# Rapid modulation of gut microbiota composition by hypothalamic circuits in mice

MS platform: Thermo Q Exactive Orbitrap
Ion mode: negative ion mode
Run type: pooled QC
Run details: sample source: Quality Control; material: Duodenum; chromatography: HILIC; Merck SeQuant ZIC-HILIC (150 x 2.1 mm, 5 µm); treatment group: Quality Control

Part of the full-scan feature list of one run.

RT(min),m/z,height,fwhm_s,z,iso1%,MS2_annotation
7.49,283.0782,8.9e5,13,-,-,
7.54,89.0251,9.4e6,52,1,3,
7.60,124.9928,2.0e7,13,-,-,
7.60,317.0186,4.0e6,13,-,-,
7.60,530.2785,3.1e6,13,1,28,
7.60,301.0236,1.3e6,10,-,-,
7.60,152.0035,7.5e5,13,-,-,
7.65,436.2836,2.9e6,10,-,-,C21H43NO6P-
7.71,91.0044,1.5e8,29,1,0,
7.71,476.2782,3.4e6,10,1,27,LPE 18:2; C23H44NO7P [M-H]-
7.71,92.0077,3.3e6,52,-,-,
7.71,128.0367,2.5e6,16,-,-,
7.71,132.8692,1.8e6,29,-,-,
7.71,134.8662,1.1e6,36,-,-,
7.71,229.1561,9.3e5,16,1,12,
7.81,175.0259,3.6e8,13,1,7,
7.81,351.0574,3.6e7,13,-,-,C12H15O12-
7.81,238.0208,1.2e7,16,1,6,
7.81,480.3093,1.2e7,13,1,24,
7.81,211.0021,3.6e6,19,1,5,
7.81,309.0463,2.9e6,16,1,10,
7.81,115.0050,2.7e6,19,1,4,
7.81,478.2938,2.6e6,13,1,23,C23H45NO7P-
7.81,656.3424,1.7e6,16,-,-,
7.81,289.0175,1.1e6,16,1,7,
7.87,452.2781,7.9e6,13,1,22,LPE 16:0; C21H44NO7P [M-H]-
7.87,117.0207,3.6e6,26,-,-,
7.87,175.0339,1.6e6,16,-,-,
7.87,175.0321,9.8e5,16,-,-,
7.87,266.0879,8.2e5,13,-,-,
7.98,128.0366,2.4e6,23,-,-,
7.98,288.6193,2.0e6,13,2,30,
7.98,231.9319,9.1e5,16,-,-,
8.03,61.9883,3.5e6,20,-,-,
8.09,124.9927,1.8e7,13,1,2,
8.09,382.1006,1.4e6,13,1,15,C14H16N5O8-
8.14,826.5618,2.3e6,10,1,51,
8.14,854.5949,9.3e5,13,1,51,
8.25,300.1930,2.2e6,13,1,16,
8.25,830.5933,1.5e6,16,1,49,
8.25,179.0571,1.4e6,16,1,6,
8.25,225.0622,1.3e6,16,1,8,
8.25,215.1406,9.2e5,13,-,-,
8.31,802.5631,5.2e6,13,1,46,PC 34:2; C42H80NO8P [M+HCOO]-
8.31,164.0727,4.6e6,10,1,9,
8.42,295.6091,1.1e6,13,2,27,
8.42,61.9883,7.7e5,16,-,-,
8.47,91.0044,1.4e8,13,-,-,
8.47,194.1043,3.7e7,13,1,7,
8.52,128.0367,2.2e6,19,-,-,
8.57,89.0251,5.3e6,48,-,-,
8.57,130.0886,4.4e6,13,-,-,
8.57,299.0984,3.1e6,19,-,-,
8.57,286.1771,2.5e6,13,1,13,
8.57,371.2304,1.9e6,13,-,-,
8.57,266.0880,1.8e6,13,-,-,C9H16NO8-
8.57,105.0205,1.5e6,16,-,-,
8.57,140.9874,9.1e5,16,-,-,
8.63,61.9883,4.5e6,16,-,-,
8.63,117.0207,1.7e6,19,-,-,
8.63,364.1879,1.3e6,13,-,-,
8.63,126.9372,1.1e6,26,-,-,
8.63,128.9343,7.7e5,26,-,-,
8.68,283.0782,1.8e6,10,-,-,
8.68,288.6195,1.1e6,13,2,28,
8.68,254.0154,8.5e5,10,-,-,
8.73,91.0044,1.5e8,29,1,0,
8.73,201.1253,3.9e6,13,1,9,
8.73,235.0728,9.2e5,10,-,-,
8.73,423.2017,7.6e5,10,-,-,
8.79,167.0222,5.2e7,13,1,5,
8.79,747.5673,5.0e6,13,1,46,
8.79,80.9752,3.8e6,10,-,-,
8.79,202.9985,2.1e6,10,-,-,
8.79,330.2036,9.3e5,29,-,-,
8.79,437.2175,8.5e5,20,1,17,
8.79,366.1806,7.9e5,13,1,14,
8.84,175.0257,5.2e6,55,1,5,C6H7O6-
8.84,357.0893,2.0e6,20,1,14,
8.84,117.0207,1.6e6,23,-,-,
8.84,737.5385,1.4e6,13,1,44,
8.84,139.0525,9.8e5,16,-,-,
8.90,217.0490,1.9e7,13,-,-,
8.90,256.0596,1.8e7,10,1,8,
8.90,219.0460,6.1e6,13,1,5,
8.90,414.2358,3.3e6,10,1,17,C18H32N5O6-
8.90,450.2122,1.7e6,10,-,-,C18H33ClN5O6-
8.90,203.0834,1.7e6,10,-,-,
8.90,235.1091,1.4e6,13,-,-,
8.90,181.0728,1.0e6,13,-,-,
8.95,554.3025,3.1e6,10,1,31,
8.95,564.3312,1.8e6,10,1,30,LPC 18:2; C26H50NO7P [M+HCOO]-
8.95,72.9433,9.9e5,10,-,-,
9.01,80.9753,2.8e7,23,1,2,
9.01,296.6172,2.7e7,13,2,30,
9.01,594.2414,7.1e6,13,1,29,
9.01,558.3341,6.1e6,10,-,-,
9.01,568.3626,3.1e6,10,-,-,LPC 18:0; C26H54NO7P [M+HCOO]-
9.01,560.3305,1.9e6,10,-,-,
9.01,297.6147,1.6e6,10,-,-,
9.01,556.3189,9.3e5,13,1,32,
9.06,231.1353,1.5e6,13,-,-,
9.06,61.9881,1.3e6,33,-,-,
9.12,80.9753,4.6e7,16,1,1,
9.12,530.3016,2.3e7,13,1,25,
9.12,540.3298,7.7e6,10,1,28,LPC 16:0; C24H50NO7P [M+HCOO]-
9.12,70.9462,3.2e6,20,-,-,
9.12,218.9658,2.6e6,26,1,4,
9.12,72.9433,2.3e6,13,-,-,
9.17,197.8088,2.5e7,13,1,2,
9.17,195.8117,2.0e7,13,-,-,
9.17,217.0488,1.6e7,13,1,6,
9.17,226.9969,4.2e6,16,1,7,
9.17,514.2838,3.3e6,13,1,29,
9.17,201.8028,2.5e6,13,-,-,
9.17,140.9771,2.2e6,13,-,-,
9.17,208.9352,2.2e6,13,-,-,
9.17,142.9741,2.1e6,16,-,-,
9.17,87.9733,2.0e6,20,-,-,
9.17,148.0450,1.6e6,13,-,-,
9.17,193.9798,1.4e6,13,-,-,
9.17,89.9704,1.2e6,20,-,-,
9.17,247.0405,1.2e6,29,-,-,
9.17,193.8163,9.9e5,13,-,-,
9.17,173.0101,9.4e5,36,1,8,
9.17,210.9322,8.8e5,16,-,-,
9.17,265.1191,8.7e5,16,1,18,
9.22,160.8433,5.3e7,29,-,-,
9.22,162.8403,5.2e7,23,1,2,
9.22,158.8478,3.3e6,26,-,-,
9.22,166.8341,1.7e6,26,-,-,
9.22,161.8436,1.2e6,26,1,15,
9.22,80.9657,9.8e5,13,-,-,
9.28,91.0044,1.7e8,39,1,2,
9.28,215.0336,1.1e8,13,1,6,
9.28,225.0622,3.0e7,10,1,7,
9.28,179.0571,1.8e7,10,1,6,
9.28,161.0467,1.8e6,10,-,-,
9.28,132.8691,1.0e6,119,-,-,
9.28,101.0254,8.4e5,13,-,-,
9.33,61.9882,4.5e6,10,-,-,
9.33,119.0362,1.5e6,13,-,-,
9.33,192.9932,1.1e6,13,-,-,
9.33,113.0258,1.1e6,13,-,-,
9.38,92.0077,4.0e6,26,-,-,
9.38,259.1297,1.1e6,16,-,-,
9.38,316.1878,8.7e5,13,1,16,
9.38,199.0385,8.4e5,13,-,-,
9.44,245.0434,4.6e6,13,1,9,
9.44,187.8619,4.4e6,19,1,2,
9.44,187.1097,2.8e6,16,1,8,
9.49,80.9753,1.0e7,16,-,-,
9.49,255.8222,5.6e6,29,-,-,
9.49,257.8192,5.4e6,29,-,-,
9.49,128.0367,2.8e6,42,-,-,
9.49,259.8160,1.8e6,29,-,-,
9.49,221.0936,1.3e6,13,-,-,
9.49,373.2096,1.1e6,13,-,-,
9.55,82.9724,4.1e6,29,-,-,
9.60,133.0156,3.9e7,93,1,4,
9.60,208.9352,1.4e6,16,-,-,
9.71,343.1990,1.2e6,13,1,17,
9.71,305.0180,1.1e6,13,-,-,
9.71,379.1755,9.5e5,13,1,14,
9.76,217.1199,2.4e6,16,1,10,
9.76,251.1038,1.7e6,10,1,10,
9.76,258.1457,8.9e5,16,1,13,
9.76,244.1304,7.5e5,10,-,-,
9.87,91.0044,1.7e8,45,-,-,
9.87,225.0622,4.2e7,13,1,7,
9.87,215.0336,3.3e7,13,1,6,
9.87,179.0571,2.7e7,13,1,6,
9.87,124.0087,1.1e7,10,-,-,
9.87,242.0521,8.2e6,13,1,6,
9.87,61.9883,8.0e6,16,-,-,
9.87,89.0251,7.7e6,102,1,3,
9.87,80.9753,6.3e6,26,-,-,
9.87,161.0467,2.8e6,13,1,6,
9.87,119.0363,2.1e6,13,-,-,
9.87,113.0258,1.7e6,13,-,-,
9.87,143.0361,1.6e6,13,1,6,
9.87,101.0254,1.3e6,13,-,-,
9.87,71.0140,1.2e6,16,-,-,
9.87,288.1563,8.7e5,16,1,12,
9.92,180.0676,1.4e7,13,1,8,
9.92,360.1302,2.5e6,10,-,-,
9.92,322.1409,9.4e5,13,-,-,
9.98,117.0207,5.2e6,16,1,5,
9.98,115.0050,2.2e6,42,-,-,
9.98,91.0013,1.2e6,35,-,-,
9.98,195.0518,1.1e6,32,-,-,
9.98,140.9874,9.2e5,86,-,-,
9.98,209.0673,7.4e5,60,-,-,
10.03,152.0496,9.1e5,13,-,-,
10.03,251.1038,7.5e5,13,-,-,
10.08,245.9843,1.5e6,41,1,4,
10.08,174.0417,9.7e5,16,-,-,
10.24,182.9976,3.3e6,13,-,-,
10.24,101.0255,3.0e6,13,-,-,
10.29,111.0214,2.0e6,38,-,-,
